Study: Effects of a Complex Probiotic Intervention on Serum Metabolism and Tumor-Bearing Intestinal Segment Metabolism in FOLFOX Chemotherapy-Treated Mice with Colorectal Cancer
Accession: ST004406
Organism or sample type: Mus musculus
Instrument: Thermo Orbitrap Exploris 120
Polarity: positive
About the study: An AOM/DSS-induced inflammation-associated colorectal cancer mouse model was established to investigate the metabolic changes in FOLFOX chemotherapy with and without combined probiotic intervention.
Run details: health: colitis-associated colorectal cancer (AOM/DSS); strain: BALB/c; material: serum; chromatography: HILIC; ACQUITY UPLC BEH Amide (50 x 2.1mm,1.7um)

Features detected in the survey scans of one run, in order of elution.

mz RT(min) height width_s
184.003 2.81 2.5e5 5
300.024 2.81 2.5e5 4
307.062 2.81 2.3e5 3
348.078 2.81 2.2e5 5
293.571 2.81 1.9e5 3
309.049 2.81 1.8e5 3
383.602 2.81 1.8e5 3
528.141 2.81 1.7e5 3
143.019 2.81 1.6e5 4
342.035 2.81 1.6e5 3
339.060 2.81 1.5e5 4
283.086 2.81 1.5e5 3
439.073 2.81 1.5e5 3
296.021 2.81 1.4e5 3
130.526 2.81 1.3e5 3
142.977 2.81 1.2e5 5
182.032 2.81 1.1e5 10
339.972 2.81 9.5e4 3
160.987 2.81 9.3e4 3
168.026 2.81 8.7e4 3
260.139 2.81 8.2e4 3
284.029 2.81 8.1e4 3
302.103 2.81 5.9e4 4
219.019 2.82 2.9e5 5
158.996 2.82 2.2e5 7
364.055 2.82 1.8e5 5
171.113 2.82 1.1e5 19
254.994 2.82 9.4e4 3
549.803 2.83 2.2e6 3
278.076 2.83 1.1e6 5
259.115 2.83 1.1e6 3
552.330 2.83 6.3e5 3
530.830 2.83 6.1e5 2
256.094 2.83 6.0e5 5
542.317 2.83 5.2e5 2
274.570 2.83 5.1e5 3
111.017 2.83 3.7e5 14
294.050 2.83 3.7e5 5
117.102 2.83 3.2e5 9
212.114 2.83 2.3e5 3
